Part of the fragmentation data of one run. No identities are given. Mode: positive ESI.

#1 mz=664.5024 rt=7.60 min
DOMINANT: 496.2693 552.3318 608.3944
INTERMEDIATE: 440.2055 495.2650 551.3279
MINOR: 327.0750 383.1396 384.1421 439.2007 607.3912

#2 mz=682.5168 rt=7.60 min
DOMINANT: 665.4591
INTERMEDIATE: 553.3333 609.3973
MINOR: 440.2078 496.2679 497.2720 552.3289 608.3900 664.4561

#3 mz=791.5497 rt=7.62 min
DOMINANT: 791.5486
INTERMEDIATE: 129.1015
MINOR: 87.0568 128.0773 184.0698 685.4388 685.4753 752.7255 789.0105

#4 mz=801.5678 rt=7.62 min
DOMINANT: 139.1223 801.5621
MINOR: 137.0711 138.0975

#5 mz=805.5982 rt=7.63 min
DOMINANT: 143.1530
INTERMEDIATE: 143.1194 237.0757 413.2767 414.2648 415.2679 685.4460 743.4530 745.4283 745.5196
MINOR: 142.1330 238.0775 413.2539 413.2632 657.7997 745.4785

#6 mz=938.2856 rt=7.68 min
DOMINANT: 938.2951
INTERMEDIATE: 429.0872
MINOR: 221.0763 237.0793 281.0506 297.0781 341.0144 355.0686 371.0901 371.1131 429.2531 445.1080 445.1380 451.2358 503.0994 503.1253 519.1401 651.1544 663.4612 816.3863 836.0176 859.9418 878.2011 878.3124 878.4016 878.4265 878.4496 878.4709 889.2379 889.2728 908.5091

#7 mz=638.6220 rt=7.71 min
DOMINANT: 638.6162
MINOR: 59.0624 59.0708 301.1436 565.5697 603.5710

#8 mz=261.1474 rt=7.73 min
DOMINANT: 98.9772
INTERMEDIATE: 139.9980 141.0071 158.9969 159.0338 159.9956 201.0690
MINOR: 99.9797 160.0085 160.0482 201.0277 201.1178 242.9564 244.2032

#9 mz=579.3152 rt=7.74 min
DOMINANT: 301.1406
MINOR: 253.2499

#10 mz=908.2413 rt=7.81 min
DOMINANT: 908.2392
INTERMEDIATE: 371.1016
MINOR: 223.0607 266.9996 281.0508 297.0845 341.0168 355.0695 429.0888 445.1191 503.1103 519.1409 521.1177

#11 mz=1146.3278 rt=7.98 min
DOMINANT: 1146.3307
MINOR: 221.0845 223.0635 266.9990 281.0509 295.1041 297.0819 341.0183 355.0707 371.1020 415.0384 429.0898 445.1212 503.1088 519.1401 577.1270 651.1459 741.1951 873.2028 889.2362 1095.2633 1111.2952 1142.6647

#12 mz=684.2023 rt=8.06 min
DOMINANT: 684.2051
INTERMEDIATE: 429.0903
MINOR: 73.0477 147.0661 207.0321 221.0839 267.0007 281.0491 295.1028 341.0194 355.0711 400.9825 489.0557 580.5435 667.4596 682.0011

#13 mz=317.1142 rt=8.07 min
DOMINANT: 317.1145
INTERMEDIATE: 256.9650
MINOR: 59.0644 98.9717 98.9784 128.9562 196.9420 210.9876 214.9526 230.0821 257.2570 258.2518 282.2520 298.9003 299.2676

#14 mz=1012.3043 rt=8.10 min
DOMINANT: 1012.3116
INTERMEDIATE: 963.2393
MINOR: 237.0840 281.0421 341.0070 350.3210 350.3322 355.0667 355.0811 371.1007 429.0672 429.0859 445.1169 503.0930 784.5961 830.4954 946.3288 951.1152 951.6638 952.0417 952.1014 952.2495 952.4803 952.6481

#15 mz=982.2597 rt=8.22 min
DOMINANT: 982.2590
MINOR: 223.0621 266.9983 281.0514 297.0822 341.0172 355.0703 371.1022 429.0913 445.1210 503.1060 519.1347

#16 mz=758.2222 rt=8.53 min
DOMINANT: 758.2224
MINOR: 147.0645 207.0312 221.0840 266.9990 281.0504 295.1025 326.9651 341.0174 355.0706 415.0365 429.0885 503.1050 741.1953

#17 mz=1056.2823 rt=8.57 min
DOMINANT: 1056.2784
MINOR: 223.0622 266.9979 281.0503 297.0823 341.0173 355.0700 371.1009 429.0893 445.1205 503.1077 519.1397

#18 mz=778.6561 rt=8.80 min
DOMINANT: 743.6241 778.6597
INTERMEDIATE: 473.3314 761.6327
MINOR: 193.0165 209.0118 221.0474 237.0444 461.2965 489.3215 491.3384 579.5410 701.5751 713.5792 725.6180 731.5875 760.6505

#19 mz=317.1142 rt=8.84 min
DOMINANT: 317.1152
INTERMEDIATE: 256.9642
MINOR: 88.1132 98.9755 102.0912 102.1276 128.9543 214.9555 256.8975 258.2530 282.2479 298.8998 300.2695

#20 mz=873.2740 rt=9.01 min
DOMINANT: 873.2683
MINOR: 59.0622 577.5083 753.4359 769.0410 769.0919 793.0408 812.8557 813.0146 813.1112 813.1595 813.4209 813.4633 813.7513 814.6615 837.4182 843.2773 855.2156 856.4957 856.5391

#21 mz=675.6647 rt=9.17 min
DOMINANT: 640.6287
INTERMEDIATE: 360.3524
MINOR: 658.6401 675.6665

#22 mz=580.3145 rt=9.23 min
DOMINANT: 301.1409 302.1438

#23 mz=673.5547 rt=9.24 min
DOMINANT: 638.6125
MINOR: 358.3410 639.6342 640.6276 640.6501 656.6197 664.6247 673.5543

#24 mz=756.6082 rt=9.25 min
DOMINANT: 756.6061
INTERMEDIATE: 696.5890
MINOR: 337.2412 360.3534 397.2912 416.3095 697.6243 714.6208 754.1610

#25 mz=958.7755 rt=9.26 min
DOMINANT: 680.6219
INTERMEDIATE: 301.1401 958.7701

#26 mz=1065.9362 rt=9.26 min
DOMINANT: 391.2828 640.6308
INTERMEDIATE: 675.6681 1065.9462
MINOR: 149.0187 167.0349 261.1524 279.1597 408.3091 658.6489 680.6143

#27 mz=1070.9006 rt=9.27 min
DOMINANT: 413.2645 680.6212 1070.8940

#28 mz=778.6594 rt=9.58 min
DOMINANT: 743.6249 778.6598
INTERMEDIATE: 221.0475 473.3303 761.6403
MINOR: 193.0172 237.0442 461.2912 489.3251 491.3405 725.6113 731.5898

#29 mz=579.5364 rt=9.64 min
DOMINANT: 301.1411
INTERMEDIATE: 579.5325

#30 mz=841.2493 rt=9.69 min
DOMINANT: 355.0701 371.1012 841.2483
INTERMEDIATE: 281.0503 341.0177 429.0897 445.1204
MINOR: 147.0591 207.0302 221.0823 223.0633 267.0027 297.0824 356.0675 372.1011 430.0849 503.1142 519.1314 523.2591 737.4254 737.4580 755.4335 764.4810 764.5095 764.5317 776.5371 781.4484 781.4976 794.5677

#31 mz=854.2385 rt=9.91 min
DOMINANT: 854.2383
INTERMEDIATE: 549.7800 613.8936
MINOR: 548.7714 550.7827 581.8344 612.8894 614.8967

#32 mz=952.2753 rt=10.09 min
DOMINANT: 355.0691 371.1021 952.2784
INTERMEDIATE: 281.0504 341.0162 429.0905 445.1179 845.5557
MINOR: 207.0314 221.0834 223.0623 266.9986 282.0587 297.0826 342.0109 356.0704 372.1018 415.0378 430.0987 446.1290 503.1109 504.1084 519.1397 577.1399 593.2751 621.2786 621.3087 788.1115 863.5355 863.5856 874.4682 875.6003 875.6440 892.2335 892.3434 905.6553

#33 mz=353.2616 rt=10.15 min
DOMINANT: 353.2636
INTERMEDIATE: 74.0970
MINOR: 75.0591 75.1004 88.1120 149.0238 232.9190 248.9751 280.1003 292.9722 292.9875

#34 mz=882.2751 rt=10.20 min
DOMINANT: 882.2691
MINOR: 576.8040 577.8098 578.8168 579.8257 580.8298 581.8343 609.8646 610.8722 611.8782 612.8866 613.8959 822.4185

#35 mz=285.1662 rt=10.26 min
DOMINANT: 285.1693
INTERMEDIATE: 155.0321 181.0124 226.9981
MINOR: 80.0610 81.0903 89.1233 100.0392 116.9641 120.9650 121.9621 138.9701 141.9677 142.0901 147.1133 164.9245 165.0056 173.0423 183.0836 183.9397 187.1465 201.1236 224.9525 224.9962 225.0415 225.0499 229.1075 243.1707 244.0133 250.1833 267.1828 267.2042 268.1307

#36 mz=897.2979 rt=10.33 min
DOMINANT: 897.2922
MINOR: 327.1033 591.8293 592.8287 593.8360 594.8489 595.8323 595.8562 596.8519 596.8746 597.8594 608.8500 608.9155 609.8400 609.8569 609.8859 609.8961 610.8665 610.8964 611.8852 612.8876 613.8835 837.3163 837.3858 894.4256

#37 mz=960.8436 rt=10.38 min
DOMINANT: 960.8311
INTERMEDIATE: 613.8934 925.7917 943.8023
MINOR: 59.0620 60.0647 612.8911 614.8942 652.8774 673.5081 691.5170 828.6588 900.7635 901.3185 907.7857 958.3382

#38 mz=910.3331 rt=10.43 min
DOMINANT: 605.8427 606.8481 607.8574 608.8608 609.8662 610.8703
INTERMEDIATE: 611.8788 612.8849
MINOR: 604.8387 613.8987

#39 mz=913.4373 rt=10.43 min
DOMINANT: 608.8608 609.8677 610.8735 611.8787
INTERMEDIATE: 612.8858 613.8912
MINOR: 607.8517 614.8979

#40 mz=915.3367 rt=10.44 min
DOMINANT: 611.8807 915.3337
INTERMEDIATE: 610.8737 612.8860 613.8919
MINOR: 609.8682 614.8924 912.4207

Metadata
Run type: standard
Material: lipid standards
Method: reversed-phase LC-MS QTOF positive mode
Dataset: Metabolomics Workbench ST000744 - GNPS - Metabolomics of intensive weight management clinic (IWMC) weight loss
